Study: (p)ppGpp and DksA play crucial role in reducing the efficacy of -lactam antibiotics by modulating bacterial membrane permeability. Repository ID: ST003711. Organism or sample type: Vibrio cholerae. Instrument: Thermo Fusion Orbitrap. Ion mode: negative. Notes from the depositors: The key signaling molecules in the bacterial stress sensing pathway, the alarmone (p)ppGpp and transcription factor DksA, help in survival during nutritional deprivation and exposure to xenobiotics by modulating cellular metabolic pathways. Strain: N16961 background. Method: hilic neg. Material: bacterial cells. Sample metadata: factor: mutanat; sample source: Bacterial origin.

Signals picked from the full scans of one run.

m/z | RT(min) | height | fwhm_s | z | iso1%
403.5559 | 5.91 | 2.8e4 | 11 | - | -
188.0564 | 5.91 | 2.2e4 | 7 | - | -
205.0831 | 5.91 | 1.6e4 | 18 | - | -
548.3075 | 5.91 | 1.2e4 | 7 | - | -
169.8770 | 5.91 | 7.5e3 | 21 | - | -
175.0724 | 5.91 | 5.5e3 | 12 | - | -
442.9435 | 5.93 | 3.1e4 | 5 | - | -
204.0045 | 5.93 | 2.0e4 | 16 | - | -
267.9634 | 5.93 | 1.7e4 | 14 | - | -
156.0302 | 5.93 | 1.4e4 | 7 | - | -
539.2658 | 5.93 | 1.3e4 | 9 | 2 | 85
425.5691 | 5.93 | 1.2e4 | 11 | - | -
130.0509 | 5.93 | 1.1e4 | 23 | - | -
373.1732 | 5.93 | 6.6e3 | 12 | - | -
168.0277 | 5.96 | 5.0e4 | 16 | - | -
739.0300 | 5.96 | 4.3e4 | 5 | - | -
701.0740 | 5.96 | 4.3e4 | 5 | - | -
228.0490 | 5.96 | 3.6e4 | 16 | - | -
500.0903 | 5.96 | 3.4e4 | 5 | - | -
243.0624 | 5.96 | 3.4e4 | 9 | - | -
146.0264 | 5.96 | 3.2e4 | 14 | - | -
318.0235 | 5.96 | 3.0e4 | 11 | - | -
766.1088 | 5.96 | 3.0e4 | 7 | - | -
195.0510 | 5.96 | 2.9e4 | 11 | - | -
723.0558 | 5.96 | 2.8e4 | 5 | - | -
221.9755 | 5.96 | 2.3e4 | 16 | - | -
261.9869 | 5.96 | 1.9e4 | 12 | - | -
230.0074 | 5.96 | 1.9e4 | 12 | - | -
264.9660 | 5.96 | 1.8e4 | 5 | - | -
136.8627 | 5.96 | 1.6e4 | 7 | - | -
776.9859 | 5.96 | 1.5e4 | 7 | - | -
132.9977 | 5.96 | 1.5e4 | 9 | - | -
349.0191 | 5.96 | 1.4e4 | 5 | - | -
177.0404 | 5.96 | 1.4e4 | 12 | - | -
189.0404 | 5.96 | 1.2e4 | 11 | - | -
355.0353 | 5.96 | 1.2e4 | 11 | - | -
146.0698 | 5.96 | 1.1e4 | 11 | - | -
522.0724 | 5.96 | 1.1e4 | 9 | - | -
337.0631 | 5.96 | 1.1e4 | 11 | - | -
158.9389 | 5.96 | 8.5e3 | 11 | - | -
